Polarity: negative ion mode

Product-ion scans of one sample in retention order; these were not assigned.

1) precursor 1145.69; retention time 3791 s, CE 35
mz: [857.51,918.95,994.62,1041.26,1068.51,1081.53,1098.01,1099.08,1100.56,1128.45]
intensity: [151,102,92,999,113,106,398,679,102,122]

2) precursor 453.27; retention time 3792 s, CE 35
mz: [255.31,407.19,408.20,434.88]
intensity: [21,999,222,69]

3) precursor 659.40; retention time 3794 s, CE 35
mz: [589.77,599.34,600.32,613.30]
intensity: [23,999,373,32]

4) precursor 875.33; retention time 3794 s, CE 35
mz: [524.89,625.78,668.11,709.55,710.17,727.21,727.86,826.93,828.22,828.83]
intensity: [23,49,92,46,239,76,999,25,203,713]

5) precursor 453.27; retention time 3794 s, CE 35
mz: [407.22,408.21,434.86]
intensity: [999,202,67]

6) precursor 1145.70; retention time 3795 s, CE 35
mz: [838.32,855.71,986.95,1008.58,1041.29,1081.46,1097.71,1098.65,1099.32,1122.71]
intensity: [91,71,68,69,999,192,165,208,134,116]

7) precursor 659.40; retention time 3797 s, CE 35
mz: [590.07,591.91,599.32,600.27]
intensity: [24,29,999,374]

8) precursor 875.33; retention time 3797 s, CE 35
mz: [625.83,668.21,709.94,727.84,805.10,828.21,828.82]
intensity: [42,102,248,999,22,184,695]

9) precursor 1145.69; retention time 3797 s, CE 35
mz: [1027.46,1041.17,1081.09,1081.78,1083.60,1097.70,1098.78,1099.69,1126.42,1127.51]
intensity: [163,999,151,166,117,305,296,98,145,106]

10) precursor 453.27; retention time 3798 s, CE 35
mz: [407.20,408.18,434.94]
intensity: [999,219,71]

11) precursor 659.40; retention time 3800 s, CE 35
mz: [589.91,599.25,600.28,613.14]
intensity: [29,999,334,29]

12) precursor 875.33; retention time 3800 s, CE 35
mz: [625.83,668.18,709.98,727.82,826.98,828.23,828.85]
intensity: [45,96,220,999,35,145,697]

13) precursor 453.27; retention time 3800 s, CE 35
mz: [407.21,408.19,434.93]
intensity: [999,202,65]

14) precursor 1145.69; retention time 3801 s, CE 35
mz: [857.34,919.28,941.79,1014.42,1041.11,1081.47,1097.55,1098.77,1104.49,1126.98]
intensity: [61,32,33,44,999,358,190,308,34,107]

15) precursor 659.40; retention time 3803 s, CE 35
mz: [589.83,590.69,591.93,599.27,600.29,613.11]
intensity: [34,20,26,999,360,25]

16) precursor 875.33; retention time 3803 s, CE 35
mz: [625.78,668.24,709.97,727.80,805.17,827.16,828.75]
intensity: [54,83,219,999,25,32,897]

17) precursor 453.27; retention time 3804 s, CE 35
mz: [407.24,408.24,434.87]
intensity: [999,186,66]

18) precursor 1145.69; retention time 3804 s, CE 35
mz: [836.03,921.16,1035.85,1041.22,1081.41,1086.36,1097.09,1098.64,1099.36,1128.57]
intensity: [59,67,56,999,112,93,101,248,385,86]

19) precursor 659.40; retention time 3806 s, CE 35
mz: [589.92,590.91,592.01,599.33,600.32,613.19]
intensity: [32,22,23,999,306,38]

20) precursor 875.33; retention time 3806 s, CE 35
mz: [625.89,668.28,710.07,727.19,727.86,728.71,804.96,827.00,828.17,828.80]
intensity: [36,113,247,97,999,22,28,34,164,779]

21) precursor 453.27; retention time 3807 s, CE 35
mz: [407.20,408.24,434.90]
intensity: [999,183,70]

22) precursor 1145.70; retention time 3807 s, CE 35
mz: [674.76,811.80,840.36,1034.66,1041.23,1081.39,1098.37,1099.21,1120.91,1127.30]
intensity: [63,60,65,116,999,204,263,184,68,77]

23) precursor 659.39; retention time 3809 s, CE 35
mz: [590.67,599.25,600.25,612.98,613.90]
intensity: [22,999,357,27,21]

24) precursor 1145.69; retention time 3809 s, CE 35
mz: [857.17,1009.89,1041.49,1081.05,1084.46,1097.96,1098.62,1099.46,1113.04,1114.24]
intensity: [246,252,999,228,346,839,496,669,219,480]

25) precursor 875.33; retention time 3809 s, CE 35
mz: [625.66,668.12,709.92,727.85,805.08,827.29,828.12,828.75]
intensity: [54,88,225,999,27,29,111,742]

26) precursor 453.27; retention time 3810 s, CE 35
mz: [407.17,408.20,434.85]
intensity: [999,207,61]

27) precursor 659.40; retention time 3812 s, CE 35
mz: [589.89,599.34,600.35,613.40]
intensity: [28,999,319,28]

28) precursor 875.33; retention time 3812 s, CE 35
mz: [625.69,668.11,710.02,727.79,828.15,828.91]
intensity: [50,61,211,999,206,645]

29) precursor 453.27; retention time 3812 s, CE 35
mz: [407.19,408.18,434.92]
intensity: [999,225,76]

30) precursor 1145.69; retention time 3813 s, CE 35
mz: [627.14,838.42,839.32,1041.16,1075.71,1076.90,1081.37,1098.23,1099.14,1122.51]
intensity: [109,248,150,999,125,201,344,710,137,141]

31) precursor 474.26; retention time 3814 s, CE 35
mz: [214.07,277.13,278.15]
intensity: [24,999,182]

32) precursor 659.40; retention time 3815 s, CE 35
mz: [589.89,599.33,600.27,613.20]
intensity: [30,999,360,26]

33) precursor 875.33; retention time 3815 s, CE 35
mz: [625.71,668.11,710.05,727.86,826.92,828.09,828.74]
intensity: [66,126,237,999,22,92,783]

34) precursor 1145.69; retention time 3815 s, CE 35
mz: [816.65,857.62,1041.32,1081.58,1097.37,1098.38,1099.29,1100.43,1107.11,1125.26]
intensity: [78,80,999,220,193,122,108,80,101,119]

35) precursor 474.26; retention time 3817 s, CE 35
mz: [214.07,277.12,278.22]
intensity: [21,999,194]

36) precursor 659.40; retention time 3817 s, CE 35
mz: [590.74,591.99,599.25,600.29,611.93,613.05]
intensity: [25,26,999,377,20,29]

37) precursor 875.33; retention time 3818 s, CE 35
mz: [625.91,668.14,709.97,727.84,828.32,828.95]
intensity: [43,109,243,999,276,598]

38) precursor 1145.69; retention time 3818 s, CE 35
mz: [802.21,804.59,993.10,1041.04,1041.73,1060.92,1081.30,1098.39,1099.22,1128.58]
intensity: [83,82,114,999,167,86,435,351,709,92]

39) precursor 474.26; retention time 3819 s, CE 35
mz: [214.02,277.16,278.20]
intensity: [22,999,159]

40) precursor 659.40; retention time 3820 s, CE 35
mz: [599.30,600.27,612.73]
intensity: [999,356,20]

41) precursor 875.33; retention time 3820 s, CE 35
mz: [625.61,668.04,709.92,727.83,805.28,827.14,828.27,828.91]
intensity: [36,107,234,999,23,27,162,695]

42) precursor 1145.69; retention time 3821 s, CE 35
mz: [712.69,837.86,853.50,1040.75,1041.35,1075.22,1075.99,1081.32,1098.59,1099.21]
intensity: [109,187,113,406,999,137,142,185,294,566]

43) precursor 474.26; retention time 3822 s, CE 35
mz: [214.00,277.19,278.16]
intensity: [24,999,162]

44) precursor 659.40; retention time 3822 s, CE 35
mz: [417.13,589.79,590.94,599.27,600.28]
intensity: [39,35,21,999,369]

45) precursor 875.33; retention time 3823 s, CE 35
mz: [625.75,668.13,710.01,727.81,805.12,826.89,827.95,828.78]
intensity: [44,111,260,999,24,20,79,779]

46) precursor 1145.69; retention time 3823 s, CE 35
mz: [857.16,924.47,991.51,1040.74,1041.39,1078.68,1081.24,1097.51,1098.27,1098.96]
intensity: [110,104,92,225,999,84,140,331,106,181]

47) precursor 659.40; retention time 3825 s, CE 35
mz: [589.79,592.01,599.31,600.32,613.28]
intensity: [21,21,999,332,28]

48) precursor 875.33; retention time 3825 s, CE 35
mz: [625.66,668.08,709.99,727.84,805.20,827.91,828.72]
intensity: [40,91,222,999,24,118,799]

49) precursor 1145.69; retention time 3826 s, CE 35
mz: [827.97,857.45,902.20,1041.27,1063.91,1075.61,1081.57,1098.41,1099.18,1125.51]
intensity: [65,56,74,999,103,169,119,165,477,85]

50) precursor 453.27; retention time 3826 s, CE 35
mz: [407.19,408.18,434.87]
intensity: [999,187,66]

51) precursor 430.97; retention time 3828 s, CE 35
mz: [168.88,218.88,231.03,280.92,281.94,363.59,385.20,388.08,413.04,430.89]
intensity: [883,40,62,861,71,68,151,40,65,999]

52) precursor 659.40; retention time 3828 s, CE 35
mz: [590.04,590.91,599.27,600.29,613.15]
intensity: [26,21,999,358,21]

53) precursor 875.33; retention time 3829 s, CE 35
mz: [524.92,625.95,668.16,710.01,727.79,805.14,826.70,828.72]
intensity: [25,43,106,271,999,24,23,852]

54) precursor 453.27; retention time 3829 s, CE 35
mz: [407.17,408.16,434.87]
intensity: [999,201,74]

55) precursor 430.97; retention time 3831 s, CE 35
mz: [168.87,218.95,230.99,280.98,282.04,361.22,386.28,387.11,412.97,430.96]
intensity: [990,39,157,967,76,36,67,61,67,999]

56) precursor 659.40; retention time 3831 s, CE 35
mz: [589.89,590.73,599.30,600.40,614.10]
intensity: [33,20,999,305,22]

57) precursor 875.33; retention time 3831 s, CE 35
mz: [625.97,668.15,709.95,727.82,805.04,827.25,828.12,828.75]
intensity: [32,110,211,999,23,30,92,735]

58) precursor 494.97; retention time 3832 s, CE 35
mz: [430.86,432.00]
intensity: [999,41]

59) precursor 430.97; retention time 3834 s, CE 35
mz: [168.95,219.04,231.01,280.98,348.01,385.22,386.33,413.00,415.28,430.91]
intensity: [901,40,169,999,33,73,42,86,36,671]

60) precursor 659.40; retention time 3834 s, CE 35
mz: [590.03,590.91,599.27,600.25,613.10]
intensity: [26,22,999,326,27]

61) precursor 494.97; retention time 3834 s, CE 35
mz: [430.84,431.94]
intensity: [999,45]

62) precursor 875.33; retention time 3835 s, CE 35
mz: [625.78,668.25,709.98,727.80,827.38,828.76]
intensity: [51,108,193,999,48,860]

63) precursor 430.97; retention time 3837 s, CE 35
mz: [168.93,230.98,281.08,282.01,347.71,384.98,385.96,412.99,414.91,430.97]
intensity: [921,73,999,89,59,84,71,165,93,836]

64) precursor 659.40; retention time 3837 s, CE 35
mz: [589.99,599.32,600.35,613.04]
intensity: [25,999,352,27]

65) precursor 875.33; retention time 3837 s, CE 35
mz: [625.68,668.09,710.03,727.80,804.88,828.04,828.79]
intensity: [34,68,167,999,23,151,659]

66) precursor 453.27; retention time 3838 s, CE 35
mz: [407.18,408.18,434.92]
intensity: [999,197,59]

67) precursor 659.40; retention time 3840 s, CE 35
mz: [589.95,599.30,600.38,613.07]
intensity: [41,999,390,26]

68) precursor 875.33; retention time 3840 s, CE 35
mz: [625.64,668.19,710.09,727.80,805.07,828.17,828.89]
intensity: [57,122,223,999,21,117,780]

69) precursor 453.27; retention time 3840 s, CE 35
mz: [407.21,408.18,434.88]
intensity: [999,206,70]

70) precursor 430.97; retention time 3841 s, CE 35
mz: [168.95,230.97,281.08,348.00,372.88,385.03,385.96,413.20,414.27,431.00]
intensity: [806,112,999,148,103,166,110,267,159,973]

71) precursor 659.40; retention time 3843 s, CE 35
mz: [589.81,591.82,599.30,600.39,611.84,641.00]
intensity: [32,29,999,387,20,21]

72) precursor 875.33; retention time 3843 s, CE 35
mz: [625.81,668.05,709.98,727.76,827.12,828.03,828.72]
intensity: [28,102,218,999,21,65,766]

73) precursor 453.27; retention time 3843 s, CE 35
mz: [407.19,408.17,434.87]
intensity: [999,210,74]

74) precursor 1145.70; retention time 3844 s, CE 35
mz: [857.63,959.46,1041.16,1075.05,1081.49,1097.44,1098.82,1099.45,1125.06,1128.80]
intensity: [107,100,999,84,179,92,257,122,120,101]

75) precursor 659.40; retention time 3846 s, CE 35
mz: [589.89,590.81,599.30,600.40,613.35]
intensity: [30,27,999,374,29]

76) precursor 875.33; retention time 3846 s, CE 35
mz: [625.78,668.12,710.02,727.30,727.95,810.67,826.91,828.71,829.66]
intensity: [56,103,265,183,914,22,31,999,21]

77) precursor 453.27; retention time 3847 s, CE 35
mz: [407.22,408.20,434.90]
intensity: [999,201,75]

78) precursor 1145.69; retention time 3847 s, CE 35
mz: [460.95,1040.95,1041.60,1081.38,1096.77,1097.85,1098.89,1099.51,1100.46,1128.13]
intensity: [124,988,409,284,385,305,999,154,303,114]

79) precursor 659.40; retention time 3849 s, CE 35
mz: [589.81,599.31,600.38]
intensity: [24,999,314]

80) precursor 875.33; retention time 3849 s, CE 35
mz: [625.79,668.04,709.99,727.77,827.36,828.72]
intensity: [43,106,231,999,50,877]

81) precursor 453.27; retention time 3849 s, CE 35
mz: [407.21,408.22,434.85]
intensity: [999,211,65]

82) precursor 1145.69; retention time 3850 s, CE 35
mz: [1039.34,1040.99,1052.80,1077.25,1081.29,1096.56,1097.21,1098.68,1099.32,1101.93]
intensity: [78,999,131,81,116,98,226,422,244,134]

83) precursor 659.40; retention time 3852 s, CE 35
mz: [589.72,590.73,599.31,600.35,613.11]
intensity: [26,30,999,341,33]

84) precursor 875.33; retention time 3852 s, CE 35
mz: [625.87,668.06,709.97,727.85,805.14,826.88,828.05,828.74]
intensity: [38,100,237,999,29,26,95,769]

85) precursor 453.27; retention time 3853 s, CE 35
mz: [407.22,408.20,434.87]
intensity: [999,217,70]

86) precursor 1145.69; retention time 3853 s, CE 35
mz: [857.21,1040.92,1041.75,1075.75,1076.70,1081.50,1091.76,1096.40,1098.66,1099.37]
intensity: [164,999,118,135,157,417,89,98,156,152]

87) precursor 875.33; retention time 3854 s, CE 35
mz: [625.64,668.07,709.96,727.82,804.98,826.96,828.15,828.77]
intensity: [50,88,235,999,25,28,138,638]

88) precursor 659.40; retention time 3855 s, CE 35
mz: [589.92,599.34,600.39,613.25]
intensity: [21,999,302,22]

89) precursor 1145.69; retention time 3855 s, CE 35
mz: [913.12,1014.67,1041.07,1075.52,1077.72,1081.43,1098.43,1099.17,1100.23,1125.32]
intensity: [109,80,999,85,101,93,171,567,98,115]

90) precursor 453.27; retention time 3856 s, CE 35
mz: [407.17,408.17,434.85]
intensity: [999,196,75]

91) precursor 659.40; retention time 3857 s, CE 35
mz: [589.89,591.91,599.33,600.35,613.10]
intensity: [23,21,999,334,20]

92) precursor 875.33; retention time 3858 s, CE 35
mz: [625.84,668.04,710.06,727.82,806.26,827.15,828.68]
intensity: [52,79,195,999,20,21,722]

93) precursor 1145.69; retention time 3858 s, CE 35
mz: [828.51,852.56,1041.12,1041.81,1080.57,1081.52,1098.72,1099.42,1125.74,1126.97]
intensity: [96,97,999,208,75,154,534,332,80,83]

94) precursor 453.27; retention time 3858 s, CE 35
mz: [407.23,408.22,434.90]
intensity: [999,195,65]

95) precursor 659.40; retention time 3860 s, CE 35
mz: [590.02,591.85,599.25,600.38,613.43]
intensity: [22,33,999,374,23]

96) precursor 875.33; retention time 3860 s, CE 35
mz: [625.84,668.23,709.95,727.84,805.14,828.71]
intensity: [53,103,227,999,22,975]

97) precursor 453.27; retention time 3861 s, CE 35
mz: [407.25,408.22,434.86]
intensity: [999,199,73]

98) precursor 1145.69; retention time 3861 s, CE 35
mz: [831.67,840.94,1002.65,1008.52,1041.12,1076.05,1081.38,1097.50,1098.72,1099.54]
intensity: [104,96,189,211,904,544,637,148,999,269]

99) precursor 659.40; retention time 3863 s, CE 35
mz: [589.91,599.33,600.44,612.99,641.27]
intensity: [25,999,369,30,22]

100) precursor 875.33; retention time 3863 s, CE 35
mz: [625.73,668.06,710.05,727.78,728.54,805.11,827.06,828.23,828.85]
intensity: [56,74,263,999,39,28,47,219,697]

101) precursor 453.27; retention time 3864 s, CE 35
mz: [407.23,408.22,434.85]
intensity: [999,193,68]

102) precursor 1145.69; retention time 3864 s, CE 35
mz: [989.54,1008.38,1035.66,1041.27,1075.74,1079.32,1081.38,1098.54,1099.26,1107.74]
intensity: [55,48,49,999,58,47,239,303,130,73]

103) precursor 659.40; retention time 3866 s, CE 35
mz: [589.82,591.72,599.24,600.25,613.07]
intensity: [25,21,999,339,32]

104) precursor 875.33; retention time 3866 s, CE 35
mz: [625.82,668.16,710.08,727.83,805.11,827.35,828.04,828.70]
intensity: [33,108,224,999,30,27,37,867]

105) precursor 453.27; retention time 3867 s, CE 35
mz: [407.21,408.20,434.91]
intensity: [999,203,74]

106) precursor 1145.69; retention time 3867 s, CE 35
mz: [870.93,925.92,968.89,1041.30,1078.23,1081.41,1098.68,1099.53,1129.70,1139.43]
intensity: [58,69,63,999,62,204,553,114,67,99]

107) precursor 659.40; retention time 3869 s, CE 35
mz: [589.78,590.83,591.99,599.38,600.37,613.07,613.92]
intensity: [24,28,29,999,306,25,22]

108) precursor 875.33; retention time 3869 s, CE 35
mz: [625.59,668.13,709.95,727.25,727.87,805.17,827.01,828.18,828.80]
intensity: [46,108,255,81,999,24,32,119,763]

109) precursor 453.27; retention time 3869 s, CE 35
mz: [407.19,408.22,434.86]
intensity: [999,172,76]

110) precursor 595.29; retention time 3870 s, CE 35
mz: [222.93,240.96,279.31,315.02,315.93,526.72,531.06,548.42,549.16,581.30]
intensity: [228,476,166,999,65,100,73,150,130,65]

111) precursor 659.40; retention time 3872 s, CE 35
mz: [589.97,599.29,600.26,639.20,642.28]
intensity: [25,999,381,21,22]

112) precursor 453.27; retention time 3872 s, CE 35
mz: [407.22,408.33,434.93]
intensity: [999,188,75]

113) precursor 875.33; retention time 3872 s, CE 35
mz: [625.78,668.16,710.04,727.83,805.13,806.05,828.67]
intensity: [50,95,254,999,42,21,921]

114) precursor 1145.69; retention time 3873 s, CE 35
mz: [684.93,871.36,990.54,1041.39,1077.34,1081.51,1098.57,1099.52,1108.76,1124.88]
intensity: [71,100,93,999,120,86,248,127,68,105]

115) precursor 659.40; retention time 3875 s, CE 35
mz: [589.92,590.81,591.78,599.30,600.38,613.11]
intensity: [30,27,30,999,367,30]

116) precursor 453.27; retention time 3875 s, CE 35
mz: [407.18,408.21,434.93]
intensity: [999,194,81]

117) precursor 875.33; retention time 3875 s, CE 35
mz: [625.64,668.17,709.94,727.80,827.07,828.74]
intensity: [33,105,223,999,26,840]

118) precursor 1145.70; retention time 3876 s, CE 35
mz: [1040.52,1041.26,1051.63,1053.34,1055.29,1060.29,1077.17,1081.47,1097.70,1098.82]
intensity: [173,999,179,112,140,172,142,324,188,367]
